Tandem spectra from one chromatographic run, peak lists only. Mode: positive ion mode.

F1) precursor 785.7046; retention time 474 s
264.2690 = 15.4
265.2723 = 10.6
587.5934 = 12.5
604.6010 = 6.8
605.6048 = 39.2
623.6154 = 5.4
767.6565 = 100.0

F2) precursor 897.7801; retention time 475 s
88.1138 = 3.1
184.0725 = 5.9
207.9938 = 2.2
262.2515 = 2.3
264.2684 = 2.4
612.6013 = 4.1
630.6115 = 19.8
648.6324 = 2.4
712.6298 = 13.5
792.6675 = 46.7
796.6906 = 4.2
810.6781 = 23.5
839.6978 = 33.9
897.7786 = 100.0

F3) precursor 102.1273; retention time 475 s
60.0479 = 88.2
60.0846 = 27.8
102.1292 = 100.0

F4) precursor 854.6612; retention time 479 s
184.0728 = 8.3
656.6297 = 4.0
656.6584 = 1.2
674.6375 = 20.8
692.6508 = 29.2
795.5316 = 3.4
795.5770 = 1.2
836.6862 = 12.5
842.6656 = 1.3
854.6620 = 100.0

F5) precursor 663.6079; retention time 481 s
203.1792 = 8.9
204.1826 = 5.3
269.2267 = 11.6
270.2300 = 10.4
287.2371 = 18.8
288.2405 = 16.8
341.3051 = 96.2
342.3087 = 100.0
361.2739 = 17.9
362.2773 = 22.6
628.5363 = 34.5
646.5472 = 54.2

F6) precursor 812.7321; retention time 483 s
264.2679 = 5.7
614.6198 = 6.3
632.6315 = 65.3
650.6423 = 100.0
794.6809 = 33.1

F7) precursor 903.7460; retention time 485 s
184.0731 = 8.6
816.6446 = 100.0
845.6708 = 12.6
903.7409 = 11.9

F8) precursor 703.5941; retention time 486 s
59.0646 = 16.2
184.0729 = 86.4
313.2694 = 19.4
314.2894 = 11.4
339.2886 = 57.3
340.2920 = 100.0
364.2552 = 23.4
365.2672 = 23.6
390.2737 = 12.7
391.2885 = 13.4
419.2580 = 10.8
420.2541 = 10.8
562.5263 = 65.9
605.5547 = 26.0

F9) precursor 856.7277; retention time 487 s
311.2575 = 4.1
339.2888 = 11.1
395.3514 = 13.9
423.3836 = 5.1
657.6385 = 7.1
658.6394 = 25.5
659.5970 = 37.0
675.6481 = 7.1
676.6506 = 31.0
677.6077 = 12.2
694.6630 = 8.2
780.6731 = 8.4
838.7020 = 100.0

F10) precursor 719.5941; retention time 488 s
59.0628 = 41.8
184.0717 = 53.4
185.0777 = 9.0
319.1873 = 7.6
577.5261 = 6.9
578.5237 = 69.5
578.5589 = 7.9
604.5386 = 100.0

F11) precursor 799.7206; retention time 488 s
184.0733 = 5.2
264.2682 = 14.4
265.2715 = 8.4
601.6103 = 10.5
618.6166 = 5.9
619.6201 = 36.9
781.6735 = 100.0

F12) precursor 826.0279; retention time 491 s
262.2526 = 12.7
263.2560 = 7.3
627.6222 = 11.7
644.6352 = 4.6
645.6351 = 41.1
663.6444 = 5.6
807.6881 = 100.0

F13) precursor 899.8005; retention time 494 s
88.1135 = 3.3
264.2687 = 4.3
614.6257 = 4.0
632.6309 = 14.5
650.6499 = 3.4
714.6382 = 2.2
794.6816 = 47.1
812.6904 = 29.4
816.6487 = 3.5
841.7118 = 2.5
899.7991 = 100.0

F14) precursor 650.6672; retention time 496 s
252.2671 = 5.7
264.2679 = 47.3
282.2790 = 7.9
614.6212 = 12.6
632.6317 = 100.0

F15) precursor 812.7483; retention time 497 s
252.2682 = 6.0
264.2678 = 20.6
282.2784 = 7.7
368.3882 = 4.7
602.6210 = 9.6
614.6196 = 34.5
616.6353 = 10.6
632.6298 = 71.6
650.6413 = 16.6
794.6810 = 100.0
796.3131 = 4.5
796.5338 = 6.3
796.9543 = 4.9

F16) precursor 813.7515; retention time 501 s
184.0728 = 16.0
264.2680 = 14.8
265.2714 = 10.8
615.6245 = 18.5
632.6323 = 11.5
633.6343 = 52.5
651.6449 = 8.4
795.6850 = 100.0

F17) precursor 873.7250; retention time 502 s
184.0728 = 19.8
676.6544 = 13.2
688.6273 = 14.8
694.6686 = 26.1
815.6967 = 100.0
856.7189 = 20.0
873.7150 = 74.8

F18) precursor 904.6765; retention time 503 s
184.0730 = 9.4
662.6138 = 1.9
719.6788 = 1.5
816.6682 = 4.3
817.6709 = 20.5
845.6849 = 3.7
846.6794 = 27.9
869.7167 = 1.8
904.6707 = 100.0

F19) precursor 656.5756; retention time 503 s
355.2825 = 2.0
356.2856 = 4.7
357.2933 = 3.1
381.2999 = 9.0
382.3038 = 19.3
383.3089 = 19.9
384.3220 = 12.3
385.3214 = 9.8
410.3364 = 4.1
411.3340 = 3.1
550.4901 = 7.6
551.4926 = 35.4
579.5266 = 5.1
656.5693 = 100.0

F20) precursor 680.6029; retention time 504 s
381.2993 = 69.0
383.3147 = 39.1
407.3142 = 52.6
409.3304 = 80.1
435.3454 = 4.9
547.4710 = 27.4
575.5007 = 100.0
603.5323 = 11.5
662.6411 = 5.6
663.4510 = 9.4
663.5551 = 5.6

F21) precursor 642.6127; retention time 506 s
339.2891 = 11.4
340.2920 = 23.5
341.2999 = 28.8
342.3080 = 24.3
343.3112 = 15.9
607.5554 = 100.0
625.5662 = 8.0

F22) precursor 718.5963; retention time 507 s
184.0744 = 4.9
263.2379 = 1.7
282.2774 = 43.5
339.2876 = 36.3
419.3119 = 3.1
421.3283 = 32.5
423.3421 = 5.1
577.5156 = 13.6
599.5023 = 30.0
603.5300 = 20.4
700.5292 = 3.4
701.5683 = 12.3
718.5880 = 100.0

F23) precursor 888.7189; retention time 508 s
184.0732 = 9.9
703.6522 = 12.8
830.6578 = 100.0

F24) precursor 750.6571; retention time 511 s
88.1147 = 38.9
184.0680 = 11.1
185.0732 = 5.7
310.3002 = 4.9
361.2724 = 24.9
385.2745 = 5.5
390.2592 = 9.2
390.2847 = 9.0
609.5208 = 26.5
635.5662 = 4.7
635.5930 = 21.2
707.4913 = 14.9
715.6785 = 5.0
750.6569 = 100.0

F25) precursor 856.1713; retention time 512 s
184.0728 = 45.8
683.5905 = 6.9
684.5936 = 6.1
714.6452 = 23.4
715.6491 = 5.0
807.5864 = 12.4
808.5877 = 10.7
838.7028 = 6.9
844.6741 = 100.0
845.6752 = 88.4
846.6833 = 6.6
856.1652 = 38.2

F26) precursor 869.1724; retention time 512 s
184.0726 = 100.0
663.6172 = 7.2
683.5931 = 9.5
685.5980 = 15.0
807.5905 = 11.2
808.5906 = 5.0
809.5909 = 20.8
833.5939 = 8.5
834.5885 = 8.0
844.6740 = 79.4
845.6781 = 78.2
866.6562 = 95.5
867.6604 = 85.4
869.1710 = 75.0

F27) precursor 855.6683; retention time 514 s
184.0737 = 14.9
683.5912 = 7.3
714.6450 = 54.4
807.5876 = 11.6
844.6764 = 99.5
845.6853 = 6.8
855.6654 = 100.0

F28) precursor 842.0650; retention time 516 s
184.0731 = 100.0
264.2689 = 5.1
265.2706 = 4.5
643.6528 = 6.0
660.6630 = 5.3
661.6661 = 30.9
678.6745 = 4.0
679.6781 = 22.5
701.6389 = 4.7
823.7235 = 51.9
837.6744 = 4.0
838.6902 = 4.4
839.6947 = 6.8

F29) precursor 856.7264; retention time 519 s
184.0731 = 100.0
264.2684 = 9.8
646.6484 = 4.7
658.6465 = 28.6
676.6569 = 37.8
684.5973 = 4.1
694.6734 = 5.4
715.6514 = 11.6
808.5880 = 5.7
838.7101 = 89.4
844.6767 = 25.3
845.6760 = 47.9
846.6841 = 21.9

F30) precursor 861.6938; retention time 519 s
184.0727 = 11.2
546.4608 = 7.8
563.4623 = 6.9
564.4680 = 15.0
572.4751 = 13.9
573.4874 = 14.1
574.4902 = 30.0
589.4817 = 13.2
590.4835 = 24.2
600.5084 = 7.5
675.6202 = 8.4
676.6268 = 48.4
826.6954 = 100.0
844.6819 = 24.2

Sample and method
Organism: Mus musculus
Study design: Lipidomics of plasma, kidney, sciatic nerve and retina from control (db/m) and diabetic (db/db) mice. The study compares diabetic with control animals within each tissue to look at microvascular complications.
Run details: health: control; enos background: +/+; genotype: db/m; material: sciatic nerve
Project: Metabolomics Workbench ST000672 - GNPS - Diabetic Microvascular Plasma/Tissue Comparison (part II)
Keywords: Metabolomics Workbench, ST000672, MS analysis
